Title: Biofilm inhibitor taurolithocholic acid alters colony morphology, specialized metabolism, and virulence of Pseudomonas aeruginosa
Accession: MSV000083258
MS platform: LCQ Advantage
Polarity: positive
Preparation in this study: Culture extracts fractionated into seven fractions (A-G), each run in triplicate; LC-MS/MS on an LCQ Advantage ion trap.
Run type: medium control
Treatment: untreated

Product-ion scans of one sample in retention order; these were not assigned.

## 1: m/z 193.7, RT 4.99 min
Mass = 104.9 124.9 133.7 146.7 149.8 153.8 161.8 163.4 164.7 168.0 174.8 175.6 178.2 179.5 193.7
int = 4 4 5 6 2 6 73 5 27 9 11 3 5 100 8

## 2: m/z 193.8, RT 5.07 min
Mass = 89.9 105.1 107.0 132.6 134.9 147.0 148.7 149.4 157.5 159.9 160.5 161.5 162.2 164.9 174.7 175.8 176.8 178.0 178.6 179.5 184.0 193.5
int = 6 4 6 4 7 5 4 3 2 2 2 46 7 6 5 20 4 9 21 100 12 9

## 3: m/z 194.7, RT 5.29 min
Mass = 103.2 125.1 132.8 137.8 148.1 149.6 158.3 161.7 162.5 163.1 166.8 176.5 177.4 179.4 194.7
int = 5 9 12 10 4 13 3 100 11 2 12 11 2 64 18

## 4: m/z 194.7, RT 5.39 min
Mass = 88.4 89.8 91.0 109.0 132.8 161.6 162.8 166.0 171.0 175.6 179.0 179.6 180.5 182.7
int = 3 4 3 2 6 100 10 6 3 6 28 51 24 5

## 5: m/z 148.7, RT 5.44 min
Mass = 73.1 84.5 116.0 116.7 120.1 130.0 130.9 133.5 134.7 148.8
int = 6 3 29 100 5 8 33 4 36 6

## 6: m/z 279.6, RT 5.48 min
Mass = 148.8 163.0 166.5 177.6 203.9 204.7 207.4 216.6 232.3 233.0 247.8 251.5 252.2 264.0 265.7
int = 100 8 45 13 37 29 15 6 19 8 7 26 5 14 21

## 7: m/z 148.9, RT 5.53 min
Mass = 88.8 115.0 116.7 119.4 121.0 129.9 130.7 134.7 138.8
int = 7 4 100 14 10 21 13 41 3

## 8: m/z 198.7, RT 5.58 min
Mass = 82.2 105.2 110.8 112.0 114.9 162.8 165.9 166.6 168.0 170.9 179.9 180.9 184.3
int = 58 15 9 13 20 22 72 100 24 35 8 88 10

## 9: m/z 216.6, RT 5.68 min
Mass = 84.5 112.9 127.9 129.8 146.7 155.2 160.0 170.9 183.9 186.0 189.4 190.9 195.4 198.9 202.7 207.5
int = 27 18 20 7 4 21 7 32 20 7 9 25 11 100 28 15

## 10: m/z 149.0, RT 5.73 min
Mass = 84.9 105.0 107.2 116.5 120.1 129.8 134.6 136.7 138.5 148.6
int = 2 8 12 100 3 9 62 4 9 5

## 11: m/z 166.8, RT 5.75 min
Mass = 104.8 106.1 120.1 120.7 122.1 130.6 133.8 134.7 135.4 139.1 148.9 152.5 166.6
int = 100 6 20 19 5 6 35 68 41 6 29 63 38

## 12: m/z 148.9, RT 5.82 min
Mass = 115.7 116.6 118.7 129.9 131.8 134.0 134.6 138.7
int = 13 100 7 9 5 30 84 8

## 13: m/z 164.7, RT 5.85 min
Mass = 84.5 89.8 94.9 104.9 105.9 119.5 131.6 132.2 132.9 133.8 134.9 137.1 149.7 150.6
int = 5 7 9 15 14 21 70 20 61 100 8 34 85 68

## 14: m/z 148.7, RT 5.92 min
Mass = 116.6 119.6 121.0 125.9 129.1 130.9 134.6
int = 100 4 2 10 17 17 23

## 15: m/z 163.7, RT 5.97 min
Mass = 82.7 88.6 90.7 100.8 104.7 117.7 118.8 119.8 120.6 130.7 132.1 133.7 135.7 144.9 146.0 149.0 149.6 163.7
int = 15 8 10 8 53 10 42 37 4 16 28 72 11 56 15 33 100 7

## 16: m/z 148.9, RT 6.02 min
Mass = 44.7 84.8 88.5 102.0 110.7 116.6 129.8 131.8 134.5 148.7
int = 4 4 6 8 8 100 18 3 47 5

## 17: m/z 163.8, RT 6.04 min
Mass = 89.9 100.7 105.0 106.6 116.5 117.6 118.7 130.2 131.7 132.6 133.7 134.8 144.8 148.0 148.8 149.6 152.3
int = 7 8 24 16 12 18 20 11 56 4 62 3 14 15 26 100 8

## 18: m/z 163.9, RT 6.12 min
Mass = 100.7 104.8 105.9 106.7 117.5 118.8 119.9 130.8 131.7 133.1 133.7 134.8 144.8 146.1 148.7 149.7 152.6
int = 12 49 17 46 30 25 12 21 76 23 48 8 7 26 7 100 9

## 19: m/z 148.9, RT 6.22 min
Mass = 78.8 105.0 116.6 120.9 130.8 134.4
int = 5 7 100 10 19 32

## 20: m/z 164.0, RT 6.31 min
Mass = 89.7 104.8 105.7 107.0 117.5 118.9 120.6 130.2 131.7 133.7 134.8 136.7 145.0 146.8 148.4 149.4 163.9
int = 13 37 15 28 22 5 21 11 60 89 4 10 31 8 13 100 5

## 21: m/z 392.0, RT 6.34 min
Mass = 112.6 149.0 150.0 166.8 167.7 251.2 259.1 259.9 260.6 278.1 278.8 279.8 320.7 373.3
int = 2 100 10 47 3 4 3 7 4 7 56 7 3 3

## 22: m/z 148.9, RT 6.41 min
Mass = 84.9 100.6 116.5 121.1 129.7 130.5 134.5
int = 6 5 100 7 20 26 49

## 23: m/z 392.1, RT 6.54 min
Mass = 149.0 150.0 166.0 166.8 259.5 260.3 277.9 278.7 279.7 320.5 348.0 382.1
int = 100 7 3 49 3 7 3 42 12 3 2 3

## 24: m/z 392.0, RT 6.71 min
Mass = 112.6 149.0 150.0 166.7 167.6 260.4 277.4 278.7 279.8 374.4
int = 3 100 6 48 4 12 5 60 8 2

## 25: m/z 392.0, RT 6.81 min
Mass = 112.7 149.0 149.9 166.1 166.7 167.9 260.5 278.7 279.8
int = 2 100 9 4 49 2 9 67 8

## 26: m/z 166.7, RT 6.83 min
Mass = 104.6 106.1 120.0 122.8 134.1 134.7 135.4 137.4 139.1 148.5 151.6 152.6 164.9
int = 28 7 21 6 27 18 4 7 7 38 9 100 21

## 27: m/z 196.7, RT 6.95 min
Mass = 160.6 163.6 164.8 177.9 179.0 180.8 181.5 182.5 195.1
int = 4 100 15 13 3 6 36 4 2

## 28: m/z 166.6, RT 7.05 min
Mass = 103.9 105.0 120.0 121.0 124.9 131.3 133.7 134.7 138.1 148.1 148.9 152.2 152.9
int = 15 100 26 10 4 8 13 24 12 75 49 84 21

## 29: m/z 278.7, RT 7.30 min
Mass = 112.5 125.6 149.4 166.8 176.3 177.8 201.4 204.6 220.5 232.1 233.1 248.8 250.5 259.7 263.6 265.6
int = 9 15 24 14 10 11 11 100 5 13 9 8 19 11 18 7

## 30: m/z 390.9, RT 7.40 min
Mass = 112.8 149.0 166.7 260.3 278.0 278.8
int = 4 100 44 13 2 34

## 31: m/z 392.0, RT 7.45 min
Mass = 149.0 150.0 163.0 166.7 260.4 278.7 279.7
int = 100 6 2 65 10 61 5

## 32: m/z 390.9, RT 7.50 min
Mass = 112.5 149.0 163.4 166.1 166.8 259.2 260.5 278.7
int = 3 100 2 3 53 3 22 65

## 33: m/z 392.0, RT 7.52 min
Mass = 113.1 149.0 150.0 166.7 167.8 258.8 259.6 260.6 261.5 278.7 279.7 348.2
int = 4 100 4 54 3 3 3 10 2 61 6 2

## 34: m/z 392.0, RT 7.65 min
Mass = 112.6 149.0 150.1 166.8 167.9 260.5 277.8 278.7 280.0
int = 4 100 5 47 2 16 3 67 7

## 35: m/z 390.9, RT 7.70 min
Mass = 112.6 149.0 166.8 260.5 276.9 277.7 278.7
int = 4 100 48 16 3 2 58

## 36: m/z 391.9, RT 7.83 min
Mass = 112.6 149.0 166.1 166.8 259.7 260.4 278.0 278.8 279.8
int = 5 100 2 55 3 20 5 72 3

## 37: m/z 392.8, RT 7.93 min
Mass = 112.4 113.7 148.3 149.0 150.0 165.7 166.7 167.8 259.1 260.4 261.6 278.7 279.7 281.0 300.1 302.0 320.8 346.7 349.1 363.0
int = 4 4 8 100 38 4 59 14 2 7 12 39 57 5 2 7 4 3 4 5

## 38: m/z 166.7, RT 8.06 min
Mass = 94.7 104.9 119.9 121.3 130.8 134.7 148.3 149.1 151.9 152.6
int = 22 37 23 5 28 100 26 11 16 21

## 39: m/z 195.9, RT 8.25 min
Mass = 120.6 150.8 163.7 168.1 178.2 180.7 181.4
int = 3 3 100 2 3 6 42

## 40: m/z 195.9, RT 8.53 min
Mass = 132.8 150.3 158.9 163.0 163.7 176.9 177.8 178.9 180.9 181.6 195.7
int = 2 2 5 4 100 6 3 3 10 41 4

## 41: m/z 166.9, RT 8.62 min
Mass = 95.0 105.0 106.1 106.9 120.1 121.0 123.0 133.7 134.6 136.4 138.5 148.5 149.1 150.6 152.1 152.8 166.8
int = 11 4 34 12 100 25 8 11 32 10 3 46 77 7 7 55 4

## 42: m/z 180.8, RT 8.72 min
Mass = 59.9 72.7 103.9 104.6 105.8 122.3 134.8 148.5 149.5 153.1 162.8 165.6 180.9
int = 10 21 6 7 8 8 31 57 41 5 100 4 10

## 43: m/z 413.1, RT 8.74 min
Mass = 138.0 170.8 193.5 297.7 300.9 316.9 385.1 403.4 413.1
int = 32 2 12 4 100 7 3 17 73

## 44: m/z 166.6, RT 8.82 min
Mass = 104.9 105.7 119.7 120.7 122.6 133.4 134.7 138.0 138.6 148.8 151.3 152.5 166.3
int = 11 5 70 9 8 5 25 10 11 100 5 65 23

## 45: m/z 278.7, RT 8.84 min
Mass = 149.2 166.7 204.7 206.2 259.6 263.5 278.8
int = 82 34 100 25 15 14 8

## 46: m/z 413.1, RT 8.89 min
Mass = 132.9 169.4 188.8 189.8 300.9 301.8 305.6 311.1 366.3 371.7 398.0 413.2
int = 7 8 13 5 51 13 3 5 11 9 6 100

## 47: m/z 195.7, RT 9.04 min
Mass = 88.6 132.6 148.6 160.9 162.3 163.7 164.6 176.8 179.5 180.5 181.5 195.7
int = 4 10 7 5 22 100 5 43 3 29 23 2

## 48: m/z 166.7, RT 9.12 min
Mass = 74.8 80.5 85.0 104.9 106.6 120.2 121.0 123.0 133.8 134.7 136.7 148.9 150.2 152.7 165.0
int = 5 10 4 18 3 5 3 31 6 84 2 100 7 45 7

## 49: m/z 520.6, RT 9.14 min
Mass = 146.9 221.0 244.1 299.2 324.3 348.2 351.8 396.5 407.6 434.9 435.7 483.0 484.8 491.4 494.2 503.1 504.2 512.1
int = 13 14 10 28 4 9 14 14 19 7 26 26 8 26 7 100 45 41

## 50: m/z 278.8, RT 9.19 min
Mass = 148.8 149.9 166.7 170.8 201.9 204.5 233.0 245.8 250.1 261.0 263.9
int = 100 13 30 15 27 39 8 32 3 19 8

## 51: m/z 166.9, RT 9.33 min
Mass = 93.0 104.9 106.8 120.3 124.8 134.2 134.8 148.8 149.6 151.3 152.6 163.3
int = 12 39 3 79 7 11 39 53 14 13 100 6

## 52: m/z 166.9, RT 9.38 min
Mass = 120.1 133.7 134.8 148.0 149.2 151.5 152.6
int = 47 15 42 12 100 47 60

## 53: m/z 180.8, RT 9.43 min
Mass = 103.0 105.1 108.9 116.0 117.7 123.1 147.8 148.7 162.9 165.6 166.7
int = 5 6 18 3 14 7 9 56 100 22 3

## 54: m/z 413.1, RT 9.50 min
Mass = 170.5 188.7 204.8 261.2 300.8 301.7 307.7 359.4 361.9 368.1 373.4 382.1 398.4 413.1
int = 3 19 6 7 100 12 5 6 3 5 7 5 3 72

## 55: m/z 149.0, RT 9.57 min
Mass = 83.6 116.6 129.8 131.8 134.5 148.7
int = 5 100 10 8 42 7

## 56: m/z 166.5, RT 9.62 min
Mass = 73.8 87.9 104.7 106.2 106.9 119.8 120.8 122.9 133.7 134.6 148.8 150.5 151.6 152.7 154.1 166.5
int = 21 21 25 40 30 40 23 9 32 41 100 5 10 30 9 19

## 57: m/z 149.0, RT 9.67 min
Mass = 106.0 115.3 116.6 129.9 130.6 134.0 134.7 148.7
int = 5 8 100 13 11 19 25 8

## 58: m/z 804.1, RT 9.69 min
Mass = 413.1 599.1 728.7 737.2 748.7 763.8 765.5
int = 100 3 4 3 3 37 15

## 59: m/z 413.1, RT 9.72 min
Mass = 170.7 188.7 265.9 300.1 300.9 301.9 332.4 354.3 372.4 377.1 377.9 382.5 392.6 405.5 413.2
int = 20 4 2 39 100 3 7 14 17 9 5 16 6 10 96

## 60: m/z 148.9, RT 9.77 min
Mass = 83.8 93.0 104.8 106.9 116.0 116.7 129.9 134.4 148.6
int = 4 3 3 3 6 100 17 13 4

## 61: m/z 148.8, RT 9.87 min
Mass = 84.7 91.5 116.6 129.9 130.8 134.6
int = 7 15 100 34 12 78

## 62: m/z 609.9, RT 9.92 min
Mass = 178.9 238.7 241.0 268.9 280.8 284.8 298.9 354.9 372.7 385.6 386.6 450.2 488.6 576.4
int = 3 7 3 4 5 21 5 100 2 7 11 5 2 9

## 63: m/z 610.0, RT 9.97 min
Mass = 238.6 266.8 268.5 281.1 284.8 287.9 298.2 298.9 302.1 312.4 354.9 370.9 372.7 396.7 403.4 415.0 488.8 497.0 499.1
int = 11 9 10 2 87 4 51 18 5 19 100 6 29 5 8 11 10 5 4
